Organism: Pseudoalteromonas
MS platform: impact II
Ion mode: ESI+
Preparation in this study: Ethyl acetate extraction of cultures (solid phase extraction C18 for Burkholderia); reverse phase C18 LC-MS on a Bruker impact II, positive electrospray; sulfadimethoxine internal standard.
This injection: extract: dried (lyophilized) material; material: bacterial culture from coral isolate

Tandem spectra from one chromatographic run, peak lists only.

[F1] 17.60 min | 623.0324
331.954(25)
393.971(41)
413.977(24)
415.973(18)
455.988(27)
475.994(35)
477.990(42)
540.007(79)
558.018(33)
623.031(100)

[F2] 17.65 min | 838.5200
101.096(15)
294.207(32)
360.252(8)
362.269(100)
363.273(23)
394.295(74)
395.299(20)
416.277(7)
445.233(9)
838.518(84)

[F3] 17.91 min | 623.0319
331.953(28)
393.971(48)
413.977(27)
415.973(21)
455.987(28)
475.993(32)
477.988(46)
540.006(78)
558.017(30)
623.031(100)

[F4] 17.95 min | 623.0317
331.955(26)
393.970(41)
413.977(26)
415.972(20)
455.986(26)
475.993(34)
477.989(42)
540.007(74)
558.016(28)
623.031(100)

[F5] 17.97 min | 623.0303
331.953(30)
393.971(49)
413.976(29)
415.973(25)
455.987(36)
475.993(37)
477.989(52)
540.006(99)
558.017(35)
623.031(100)

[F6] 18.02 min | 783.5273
125.000(9)
318.243(16)
325.275(30)
360.253(15)
361.284(10)
379.296(38)
427.236(15)
459.262(78)
460.264(18)
783.525(100)

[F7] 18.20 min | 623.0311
289.943(14)
331.953(17)
393.971(33)
413.976(20)
455.988(22)
475.993(27)
477.989(32)
540.007(69)
558.017(27)
623.032(100)

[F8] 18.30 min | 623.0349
331.954(29)
351.960(22)
393.970(37)
413.977(30)
455.987(26)
475.994(28)
477.989(39)
540.006(82)
558.016(25)
623.031(100)

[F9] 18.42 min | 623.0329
331.953(27)
393.970(42)
413.977(26)
415.972(21)
455.987(29)
475.993(32)
477.989(47)
540.006(84)
558.017(32)
623.032(100)

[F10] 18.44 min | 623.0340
331.953(21)
393.970(39)
413.977(24)
415.973(20)
455.988(25)
475.994(31)
477.989(40)
540.006(71)
558.016(26)
623.032(100)

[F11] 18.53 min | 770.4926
115.087(3)
311.258(2)
321.244(2)
346.239(4)
348.254(5)
360.254(20)
361.257(5)
362.269(100)
363.273(23)
364.274(3)

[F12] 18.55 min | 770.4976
115.086(3)
311.258(1)
321.244(2)
346.237(4)
348.255(5)
360.254(15)
361.257(4)
362.269(100)
363.273(24)
364.277(2)

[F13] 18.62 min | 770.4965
115.087(3)
346.235(2)
348.253(11)
349.256(2)
360.254(10)
361.256(3)
362.269(100)
363.272(22)
364.274(2)
477.272(2)

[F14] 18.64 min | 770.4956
115.087(3)
311.258(2)
348.253(11)
349.256(2)
360.252(9)
361.256(3)
362.269(100)
363.272(20)
364.275(2)
477.274(3)

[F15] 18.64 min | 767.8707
115.087(3)
346.238(5)
348.253(11)
360.253(20)
361.255(4)
362.268(100)
363.272(8)
477.274(7)
478.278(4)
495.285(6)

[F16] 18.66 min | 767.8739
115.086(5)
346.238(4)
348.255(16)
360.254(22)
361.257(5)
362.269(100)
363.273(9)
477.274(12)
495.285(6)
511.278(3)

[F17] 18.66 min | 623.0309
331.955(24)
393.970(46)
413.977(27)
415.973(24)
455.989(30)
475.994(34)
477.989(45)
540.006(79)
558.017(27)
623.031(100)

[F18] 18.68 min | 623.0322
331.954(36)
393.971(52)
413.977(36)
415.972(30)
455.988(39)
475.994(45)
477.989(59)
540.006(100)
558.017(37)
623.032(85)

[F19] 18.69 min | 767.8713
346.238(5)
348.254(15)
360.254(23)
362.269(100)
363.274(9)
477.276(14)
495.287(9)
511.281(5)

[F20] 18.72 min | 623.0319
331.954(27)
393.971(43)
413.976(24)
415.972(21)
455.988(30)
475.993(34)
477.989(47)
540.006(83)
558.016(31)
623.032(100)

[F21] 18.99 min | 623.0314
331.954(28)
393.971(39)
413.977(27)
415.972(22)
455.988(29)
475.993(35)
477.989(48)
540.006(80)
558.017(29)
623.032(100)

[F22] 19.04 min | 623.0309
331.954(25)
393.971(41)
413.975(27)
415.973(22)
455.987(29)
475.993(31)
477.989(45)
540.006(81)
558.016(28)
623.031(100)

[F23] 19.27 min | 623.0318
331.954(30)
393.970(50)
413.977(30)
415.974(23)
455.988(32)
475.995(38)
477.990(50)
540.007(90)
558.016(35)
623.031(100)

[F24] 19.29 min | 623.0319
331.954(28)
393.971(46)
413.977(26)
415.972(24)
455.987(34)
475.993(39)
477.990(47)
540.006(86)
558.016(31)
623.032(100)

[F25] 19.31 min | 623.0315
331.953(26)
393.970(41)
413.977(23)
415.972(25)
455.988(29)
475.993(36)
477.989(44)
540.007(82)
558.016(31)
623.032(100)

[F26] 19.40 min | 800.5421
87.055(12)
133.061(100)
185.056(21)
202.081(18)
308.259(54)
309.262(13)
423.284(8)
440.311(40)
441.316(9)
800.543(32)

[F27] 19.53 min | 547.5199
81.069(4)
210.185(100)
211.189(14)
227.211(21)
547.518(32)

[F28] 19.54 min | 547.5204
95.085(3)
210.185(100)
211.188(12)
227.212(17)
547.519(29)

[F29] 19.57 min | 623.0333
331.955(26)
393.972(43)
413.977(27)
415.972(22)
455.989(33)
475.993(36)
477.990(48)
540.007(82)
558.016(31)
623.031(100)

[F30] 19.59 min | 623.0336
269.938(17)
331.954(26)
393.971(39)
415.974(19)
455.989(23)
475.994(28)
477.991(43)
540.007(66)
558.017(24)
623.032(100)

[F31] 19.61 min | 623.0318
289.944(22)
331.953(27)
393.970(39)
413.977(23)
455.989(28)
475.996(27)
477.990(41)
540.006(72)
558.017(31)
623.031(100)

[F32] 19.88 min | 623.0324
331.953(21)
393.970(38)
413.977(25)
415.972(18)
455.988(25)
475.993(30)
477.989(43)
540.006(78)
558.016(27)
623.030(100)

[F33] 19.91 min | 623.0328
331.954(26)
393.971(41)
413.977(25)
415.972(24)
455.988(29)
475.994(35)
477.990(46)
540.005(89)
558.016(32)
623.031(100)

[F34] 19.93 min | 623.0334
331.954(29)
351.959(26)
393.971(50)
413.976(27)
455.986(28)
475.995(38)
477.990(56)
540.007(86)
558.016(35)
623.032(100)

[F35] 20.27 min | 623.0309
331.955(26)
351.960(20)
393.971(39)
413.978(24)
455.988(30)
475.993(29)
477.990(40)
540.007(77)
558.017(25)
623.032(100)

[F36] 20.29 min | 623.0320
331.954(28)
393.970(49)
413.978(22)
415.971(21)
455.989(30)
475.994(29)
477.990(44)
540.006(81)
558.016(23)
623.032(100)

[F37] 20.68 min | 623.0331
331.954(27)
351.963(28)
393.973(45)
413.978(29)
455.988(33)
475.994(25)
477.992(51)
540.007(76)
558.015(33)
623.032(100)

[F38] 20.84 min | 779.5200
197.080(7)
779.521(100)

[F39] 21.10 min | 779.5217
197.083(10)
777.502(8)
779.520(100)

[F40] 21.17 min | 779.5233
197.082(4)
777.504(31)
779.521(100)

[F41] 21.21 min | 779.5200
197.082(5)
777.507(42)
779.520(100)

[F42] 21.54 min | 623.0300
331.952(23)
375.316(18)
393.972(39)
413.977(20)
455.988(26)
475.995(31)
477.991(44)
540.007(73)
558.016(24)
623.032(100)

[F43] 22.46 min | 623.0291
331.956(26)
351.961(24)
393.971(43)
415.971(28)
455.985(34)
475.994(34)
477.991(42)
540.009(83)
558.019(30)
623.033(100)

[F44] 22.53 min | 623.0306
289.946(23)
331.954(24)
393.973(40)
413.979(27)
455.988(33)
475.996(33)
477.989(39)
540.007(87)
558.019(22)
623.034(100)

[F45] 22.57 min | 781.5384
272.104(4)
425.230(5)
545.325(4)
781.539(100)

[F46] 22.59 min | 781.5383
218.056(4)
257.080(4)
781.536(100)

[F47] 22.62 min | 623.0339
289.945(25)
331.955(26)
393.972(51)
413.978(33)
415.973(27)
475.995(39)
477.990(36)
540.008(89)
558.017(32)
623.032(100)

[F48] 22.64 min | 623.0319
289.944(27)
331.953(21)
393.970(42)
413.977(26)
455.987(29)
475.995(30)
477.989(36)
540.007(80)
558.017(36)
623.032(100)

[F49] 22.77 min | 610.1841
73.047(100)
147.066(37)
149.045(47)
221.085(52)
239.096(36)
267.000(39)
285.010(49)
299.062(36)
355.070(80)
610.183(57)

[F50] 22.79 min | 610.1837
73.047(100)
149.045(35)
221.084(54)
239.095(36)
266.999(39)
281.051(34)
285.010(49)
299.062(34)
355.070(85)
610.183(66)

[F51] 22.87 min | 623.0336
331.953(32)
393.971(45)
413.976(27)
415.973(25)
455.990(32)
475.993(32)
477.991(48)
540.007(80)
558.017(35)
623.032(100)

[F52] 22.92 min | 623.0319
331.955(28)
393.973(37)
413.979(25)
415.973(17)
455.986(27)
475.993(25)
477.990(37)
540.007(69)
558.015(19)
623.033(100)

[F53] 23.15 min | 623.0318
331.955(26)
351.964(20)
393.970(41)
413.975(25)
415.971(27)
455.987(37)
475.994(26)
477.990(43)
540.004(77)
623.032(100)

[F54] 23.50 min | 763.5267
81.070(4)
101.071(74)
197.081(13)
763.524(100)

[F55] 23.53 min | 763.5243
101.071(36)
173.095(4)
197.081(9)
272.102(3)
763.525(100)

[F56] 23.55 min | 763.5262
81.071(3)
101.071(25)
173.093(6)
197.081(6)
763.527(100)

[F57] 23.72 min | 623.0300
289.942(23)
331.953(36)
393.972(50)
413.975(35)
455.986(42)
475.993(38)
477.989(50)
540.008(80)
558.017(38)
623.034(100)

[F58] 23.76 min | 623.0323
289.944(21)
331.955(30)
393.970(41)
413.979(22)
455.989(24)
475.993(34)
477.988(37)
540.006(73)
558.015(26)
623.031(100)

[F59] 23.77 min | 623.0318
331.953(26)
393.971(50)
413.976(25)
415.974(27)
455.987(27)
475.994(33)
477.991(40)
540.005(91)
558.018(28)
623.033(100)

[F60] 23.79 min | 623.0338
331.954(21)
393.969(33)
413.977(22)
415.972(13)
455.984(20)
475.995(25)
477.990(37)
540.006(69)
558.016(25)
623.033(100)

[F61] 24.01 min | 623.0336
289.942(20)
331.953(20)
393.971(33)
413.977(23)
455.987(26)
475.996(28)
477.991(38)
540.006(74)
558.017(28)
623.031(100)

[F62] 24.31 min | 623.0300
331.954(25)
393.971(38)
413.977(23)
415.972(23)
455.989(33)
475.994(35)
477.991(43)
540.007(78)
558.017(29)
623.031(100)

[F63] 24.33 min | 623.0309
331.952(27)
393.970(36)
413.978(24)
415.974(19)
455.986(21)
475.993(26)
477.988(37)
540.006(70)
558.018(26)
623.031(100)

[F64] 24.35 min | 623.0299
331.954(21)
393.972(36)
413.977(22)
415.972(24)
455.988(31)
475.992(28)
477.989(43)
540.007(71)
558.018(28)
623.031(100)

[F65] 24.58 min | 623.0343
331.953(31)
351.962(23)
393.971(47)
413.978(23)
455.987(24)
475.993(32)
477.989(43)
540.007(79)
558.016(33)
623.032(100)

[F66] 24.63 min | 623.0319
331.955(29)
393.971(45)
413.978(28)
415.973(26)
455.987(25)
475.993(32)
477.990(50)
540.007(86)
558.017(32)
623.031(100)

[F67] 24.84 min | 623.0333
331.954(23)
393.970(41)
413.977(20)
415.972(21)
455.987(27)
475.995(31)
477.990(42)
540.006(74)
558.017(30)
623.031(100)

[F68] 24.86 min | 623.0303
331.955(28)
393.970(28)
413.979(26)
415.973(21)
455.988(24)
475.995(27)
477.990(42)
540.007(69)
558.018(28)
623.032(100)

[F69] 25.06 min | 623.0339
331.954(37)
393.970(47)
413.977(31)
415.974(29)
455.987(30)
475.992(35)
477.989(46)
540.007(79)
558.017(27)
623.031(100)

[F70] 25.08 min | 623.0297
331.954(22)
351.960(27)
393.970(46)
413.977(27)
455.988(24)
475.992(24)
477.991(44)
540.005(72)
558.018(29)
623.032(100)

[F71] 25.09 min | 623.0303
331.954(22)
393.973(42)
413.976(26)
415.971(22)
455.987(28)
475.993(34)
477.989(37)
540.005(87)
558.015(34)
623.032(100)

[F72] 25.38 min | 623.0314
289.943(24)
331.954(27)
393.971(61)
413.980(28)
455.988(38)
475.996(31)
477.988(53)
540.008(89)
558.016(43)
623.032(100)

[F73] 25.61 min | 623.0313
331.953(24)
351.958(16)
393.970(34)
413.975(17)
455.987(20)
475.995(26)
477.990(27)
540.008(76)
558.020(23)
623.031(100)

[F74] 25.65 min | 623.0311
289.945(19)
331.955(25)
393.970(44)
415.974(22)
455.987(31)
475.995(31)
477.989(48)
540.007(75)
558.022(30)
623.032(100)

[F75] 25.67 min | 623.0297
331.953(25)
393.973(49)
413.977(24)
415.972(19)
455.986(29)
475.996(27)
477.989(36)
540.005(87)
558.018(25)
623.032(100)

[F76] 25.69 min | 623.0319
289.942(20)
331.953(26)
393.970(36)
413.977(29)
455.988(30)
475.994(24)
477.990(52)
540.006(75)
558.017(32)
623.030(100)
